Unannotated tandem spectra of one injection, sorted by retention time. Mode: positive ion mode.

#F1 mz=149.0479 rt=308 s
strong (>30%): 105.0336
medium (5-30%): 95.0456 106.0388

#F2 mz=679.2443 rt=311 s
strong (>30%): 337.0994 365.1354
medium (5-30%): 221.0796 338.1066 366.1376 677.4601
weak (<5%): 105.0348 306.1137 316.8604 498.7161 551.9440 610.0793 629.9302 637.7202 643.9865 671.0717 676.0314 679.2393

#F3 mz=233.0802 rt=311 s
strong (>30%): 233.0779
medium (5-30%): 77.0398 105.0313 154.9368 161.9929 168.9512 179.0033 181.0266 193.1048 197.0114 209.0085 210.8691 216.1809 231.1425
weak (<5%): 194.9762

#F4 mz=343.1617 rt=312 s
strong (>30%): 163.0754
medium (5-30%): 105.0342 164.0789

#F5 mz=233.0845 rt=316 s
strong (>30%): 105.0323 136.9285 160.9974 179.0053 188.9245 197.1959 210.0686 211.0174 225.0705

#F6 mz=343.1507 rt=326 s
strong (>30%): 163.0747
medium (5-30%): 105.0345 162.9878 164.0801 341.1991
weak (<5%): 89.0598 92.0575 181.0154 242.9864 244.9632 283.0356

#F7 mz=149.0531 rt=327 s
strong (>30%): 105.0341
medium (5-30%): 100.0760

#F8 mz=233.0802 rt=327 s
strong (>30%): 233.0792
medium (5-30%): 105.0349 117.9973 134.9256 167.9496 168.9920 172.9501 190.0986 197.0132 203.2096 209.1319 212.0689 215.0271 222.1058 229.9438
weak (<5%): 160.9859 179.0003 230.8609

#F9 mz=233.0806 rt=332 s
strong (>30%): 233.0787
medium (5-30%): 98.9854 105.0323 160.9901 190.9607 192.9424 209.0627
weak (<5%): 179.0049 197.0103 214.9979 215.0378

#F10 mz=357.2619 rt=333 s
strong (>30%): 357.2613
medium (5-30%): 163.0773 228.9845 326.7341 341.0500 355.2778
weak (<5%): 105.0330 106.0338 163.0509 168.0629 198.9641 228.9097 283.0321 294.1590 296.9843 310.0199 339.2271 347.8494

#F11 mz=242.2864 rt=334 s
strong (>30%): 242.2838
weak (<5%): 85.0980 97.1009 113.1261 121.0649 142.9548 165.0827 172.9427 174.9788 176.9551 196.9716

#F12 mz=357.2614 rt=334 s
strong (>30%): 357.2590
medium (5-30%): 163.0758 189.9734 249.0532 254.9797 267.2722 278.8744 341.2861 355.2261 355.2795
weak (<5%): 109.1028 255.9158 261.8644 269.8973 270.8869 308.9095 311.8517 340.3295

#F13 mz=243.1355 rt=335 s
strong (>30%): 243.1368
medium (5-30%): 85.1001 89.9810 143.1099 183.0935 195.0792 205.0686 210.1497 218.9586 227.0218 228.2374 230.9655 231.9912
weak (<5%): 160.1190 202.0951

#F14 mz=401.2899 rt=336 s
strong (>30%): 401.2867
medium (5-30%): 85.1040 105.0266 129.0194 133.0869 163.0656 185.0844 188.9563 259.1538 261.9656 262.9313 272.8640 284.2646 286.8747 338.0970 366.0365 398.9497 399.3126

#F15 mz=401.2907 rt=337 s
strong (>30%): 401.2890
medium (5-30%): 129.0207 136.9289 197.0135 238.9879 255.0464 273.0914 286.0218 296.8760 334.9372 339.1149 368.0081 375.0510 398.8560 399.0839 399.2437 399.2936 399.3141

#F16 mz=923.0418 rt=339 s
strong (>30%): 677.9746 789.9891
medium (5-30%): 232.9200 245.9393 247.9322 248.9158 250.9087 321.9305 341.9315 433.9473 453.9452 543.9567 545.9606 565.9632 566.9603 678.9746 791.0033 807.9875

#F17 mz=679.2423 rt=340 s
strong (>30%): 337.1051 365.1345
medium (5-30%): 338.1071 366.1409 367.1444 580.9359
weak (<5%): 294.9770 338.0448 366.1014 369.8995 373.9030 402.9771 425.7410 441.1376 512.7668 606.4654 620.5309 637.5502

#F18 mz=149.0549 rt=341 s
strong (>30%): 105.0343 121.0327
medium (5-30%): 87.0422 90.9036 133.0111

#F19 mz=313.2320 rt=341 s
strong (>30%): 149.0596
medium (5-30%): 105.0343 106.0377 311.2563 313.2320
weak (<5%): 142.9497 300.0339

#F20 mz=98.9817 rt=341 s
strong (>30%): 98.9838
medium (5-30%): 96.0095

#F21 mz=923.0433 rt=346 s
strong (>30%): 247.9343 677.9751 789.9890
medium (5-30%): 175.9897 243.9391 245.9365 254.9696 319.9328 321.9272 431.9515 433.9464 453.9496 545.9541 563.9743 565.9589 657.9756 678.9826 790.9934

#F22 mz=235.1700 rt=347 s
strong (>30%): 235.1712
medium (5-30%): 105.0357 113.9661 179.1128 180.1104 211.9418 212.9420 215.0330 230.9078
weak (<5%): 105.0109 116.9984 180.9095 188.9311 195.0109 211.0676

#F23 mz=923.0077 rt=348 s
strong (>30%): 677.9734 789.9905 923.0134
medium (5-30%): 247.9333 250.9134 319.9314 321.9311 339.9388 341.9291 433.9434 453.9444 454.9350 545.9609 565.9615 657.9703 678.9828 790.9965
weak (<5%): 175.9853

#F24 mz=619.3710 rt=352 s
strong (>30%): 619.3690
medium (5-30%): 226.9788 307.0966 310.9415 320.0362 337.1061 338.0858 360.8299 366.1383 376.8272 388.8342 540.7545 573.3559 574.3730 584.9285 616.2791 616.7775 617.4514

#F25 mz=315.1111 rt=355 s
strong (>30%): 149.0598
medium (5-30%): 105.0332 150.0628

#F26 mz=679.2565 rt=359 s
strong (>30%): 337.1063 365.1373 366.1378
medium (5-30%): 166.8784 233.0716 241.1153 338.1097 367.1393 368.9778 480.0750 542.2518
weak (<5%): 177.9633 387.0234 396.9041 429.0370 553.6639 569.8982 588.9415

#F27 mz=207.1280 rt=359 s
strong (>30%): 165.1140
medium (5-30%): 148.1178 149.1425 166.0983 166.1194 171.9679 178.9943 195.0509

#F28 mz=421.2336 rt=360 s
strong (>30%): 421.2361
medium (5-30%): 142.0901 146.9817 203.0386 230.1858 245.2748 274.0652 289.0684 293.1187 321.1372 321.1682 321.2105 337.0854 341.2628 380.8361
weak (<5%): 136.9349 289.1458 322.8322

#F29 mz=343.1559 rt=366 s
strong (>30%): 163.0761
medium (5-30%): 105.0337 164.0775
weak (<5%): 80.9521 178.9945 246.9891 268.2037

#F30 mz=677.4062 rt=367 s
strong (>30%): 365.1372 677.4163
medium (5-30%): 183.0661 242.9904 243.1018 304.8221 337.1102 338.1053 339.1077 366.1377 404.2449 569.2265 577.1695 601.4279 631.4242
weak (<5%): 164.9211 190.9585 365.3727

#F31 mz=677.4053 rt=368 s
strong (>30%): 337.1016 365.1367 677.4080
medium (5-30%): 312.0943 335.1957 338.1080 366.1403 479.0732 482.7154 631.4003 632.4105
weak (<5%): 103.0369 172.0081 337.2593 365.0050 367.1550 473.2649 585.3634

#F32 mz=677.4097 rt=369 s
strong (>30%): 337.1032 365.1392 677.4109
medium (5-30%): 164.9312 168.0745 203.0031 262.9113 263.9394 338.0840 359.1979 365.0881 366.1541 386.9459 448.8607 481.0492 538.5090 618.9352 631.4005

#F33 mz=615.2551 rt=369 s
strong (>30%): 337.1047
medium (5-30%): 87.0431 139.0295 241.9576 285.0694 302.1460 323.0704 336.2186 338.1099 354.8586 365.1299 376.8482 425.2099 440.7573 455.0374 518.8156 552.1106 570.7555

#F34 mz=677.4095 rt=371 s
strong (>30%): 337.1039 365.1359 677.4114
medium (5-30%): 154.9425 203.1786 320.8481 338.1068 365.0804 366.1443 367.1340 385.0905 412.7743 480.7114 573.3666 583.1635 631.4158 632.4104 675.4848

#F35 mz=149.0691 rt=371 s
strong (>30%): 104.0749 105.0316

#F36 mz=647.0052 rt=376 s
strong (>30%): 337.1069
medium (5-30%): 321.2165 338.1086 347.0315 349.0243 365.1320 451.0368 456.1551 469.0645 485.2972 511.0046 560.8573
weak (<5%): 149.0569 154.9923 155.0134 233.0802 417.0421 470.0483

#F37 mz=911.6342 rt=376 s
strong (>30%): 911.6290
medium (5-30%): 144.0822 160.9880 161.1068 222.8842 324.8501 333.2102 337.1087 365.1364 372.8114 504.7474 516.7756 565.0378 715.2858 722.6707 820.4661 886.9942 907.6756

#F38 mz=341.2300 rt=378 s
strong (>30%): 163.0764 339.1109 341.2316
medium (5-30%): 89.0580 105.0327 107.0858 140.9534 142.9485 163.0284 164.0816 237.9964 299.0605 318.9000
weak (<5%): 83.0516 338.0951

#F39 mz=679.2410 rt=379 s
strong (>30%): 337.1028 365.1350
medium (5-30%): 230.0709 338.0775 338.1098 365.0790 366.1396 417.2562 417.9930 448.9312 519.2269 631.4255 677.4095
weak (<5%): 205.0887 344.1812 516.7400 583.3896 613.6302

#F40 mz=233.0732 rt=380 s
strong (>30%): 83.0165 105.0149 105.0318 106.0329 108.0815 151.9769 167.9496 179.9684 190.0964 211.9558 215.0353

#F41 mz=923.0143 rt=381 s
strong (>30%): 789.9909 923.0109
medium (5-30%): 229.9211 247.9322 319.9348 321.9287 453.9489 545.9513 565.9618 657.9708 675.9722 677.9760 678.9757 790.9912 807.9969
weak (<5%): 472.9435 523.9558 543.9545

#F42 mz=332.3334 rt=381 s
strong (>30%): 149.0606
medium (5-30%): 79.0523 109.1045 124.0898 172.9133 194.9565 231.0141 259.0880 268.8924 290.8699 332.3365
weak (<5%): 105.0276 133.0755 207.1201 241.2733 284.8834 311.0625 330.3022

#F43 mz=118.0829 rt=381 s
strong (>30%): 118.0847
weak (<5%): 112.9552

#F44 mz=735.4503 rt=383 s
strong (>30%): 735.4518
medium (5-30%): 149.0506 174.9559 266.8799 292.9221 320.2152 354.8532 409.0484 453.0477 464.2817 466.9885 470.8411 499.3829 574.7338 689.4415 690.4312 692.4666 733.3723

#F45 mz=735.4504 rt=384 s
strong (>30%): 735.4479
medium (5-30%): 224.0190 237.1318 264.9281 338.1264 365.1194 396.8272 422.2291 435.9058 482.0712 507.0104 511.1362 520.7382 540.4667 561.4603 647.4072 689.4387 689.4756

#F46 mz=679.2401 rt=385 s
strong (>30%): 337.1044 365.1391
medium (5-30%): 366.1389
weak (<5%): 104.0447 162.9419 163.0774 164.9392 165.1679 186.9130 274.9061 304.2585 338.1216 383.0751 385.1772 509.1692 567.1779 677.4242

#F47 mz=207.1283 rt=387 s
strong (>30%): 207.1260
medium (5-30%): 125.0722 148.0847 165.1110
weak (<5%): 149.0908

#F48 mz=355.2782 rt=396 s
strong (>30%): 331.2985 355.2819
medium (5-30%): 77.0007 97.0479 118.0782 133.1035 157.0175 164.9285 175.1313 230.1408 232.1716 274.9027 283.2446 298.8983 308.9532 313.3023 314.2826 349.3154

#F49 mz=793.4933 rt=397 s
strong (>30%): 793.4931
medium (5-30%): 168.1857 233.0522 297.0056 311.2443 337.1019 365.1507 382.8555 440.9669 503.1455 574.9808 746.9726 747.4859 748.4960 748.9989 789.5494 790.5373 791.5475

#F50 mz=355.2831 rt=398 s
strong (>30%): 355.2836
medium (5-30%): 85.1026 109.0498 147.1190 155.0322 163.0742 165.1730 175.0372 226.0734 230.1464 246.0335 274.8910 292.9077 296.8846 314.2981 331.3043 336.2283 338.3360

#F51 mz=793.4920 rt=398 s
strong (>30%): 793.4953
medium (5-30%): 329.2694 400.0741 599.8719 747.4917 748.4929 789.5359 790.5660
weak (<5%): 194.9310 226.1196 299.1539 329.0833 593.9769 689.4147 689.4491 691.9539 755.7198 789.4666

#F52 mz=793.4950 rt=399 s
strong (>30%): 793.4941
medium (5-30%): 77.0183 87.0445 258.9677 338.1061 382.8600 410.7009 459.1681 469.0617 558.2322 632.4288 689.4595 710.0781 747.4780 789.5397 789.5826 790.5448
weak (<5%): 618.0403

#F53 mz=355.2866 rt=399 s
strong (>30%): 355.2836
medium (5-30%): 117.0689 133.0869 164.9281 165.0874 174.1242 264.8883 278.8670 279.1278 294.8710 331.3056
weak (<5%): 132.9843 318.0249 337.2681

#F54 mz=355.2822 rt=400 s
strong (>30%): 355.2840
medium (5-30%): 112.9980 129.0927 131.0868 213.1719 296.8841 313.2890 331.3006
weak (<5%): 92.9964 95.0165 173.1376 208.0178 224.1485 232.0219 273.0103 275.0739 324.3419 349.3142

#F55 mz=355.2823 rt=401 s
strong (>30%): 355.2801
medium (5-30%): 136.9336 142.9429 147.0925 147.1215 159.9494 272.8665 331.3011 332.2917 353.2128
weak (<5%): 183.2124 188.0095 230.1500 244.8696 274.8914 278.8742 286.9919 314.1485

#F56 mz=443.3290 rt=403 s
strong (>30%): 443.3354
medium (5-30%): 132.1078 164.9302 175.9516 203.0884 259.0367 266.8715 268.0070 333.1193 440.3032 441.1956 441.3384
weak (<5%): 163.0650 174.9847 224.9317 233.0739 244.9498 422.8354

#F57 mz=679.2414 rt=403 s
strong (>30%): 337.1016 365.1363
medium (5-30%): 338.1072 366.1466 367.1526 677.3602
weak (<5%): 164.9266 339.1110 341.2670 366.3471 377.0752 480.9275 677.5059

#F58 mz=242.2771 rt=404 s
strong (>30%): 142.9482 176.9566 215.0198
medium (5-30%): 105.0338 165.1650 189.0059 223.1498

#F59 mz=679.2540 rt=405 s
strong (>30%): 337.1010 365.1357
medium (5-30%): 366.1451
weak (<5%): 338.1143 377.8331 382.8691 388.8546 482.9622 498.7328 573.3442 582.8465 582.9303 677.4122

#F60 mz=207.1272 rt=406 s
strong (>30%): 165.1129 207.1270
medium (5-30%): 83.0615 148.0903 166.1168

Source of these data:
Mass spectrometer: maXis
Run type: blank
Data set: Danone fermentation study
Tags: fecal, fermentation, fermented foods
Repository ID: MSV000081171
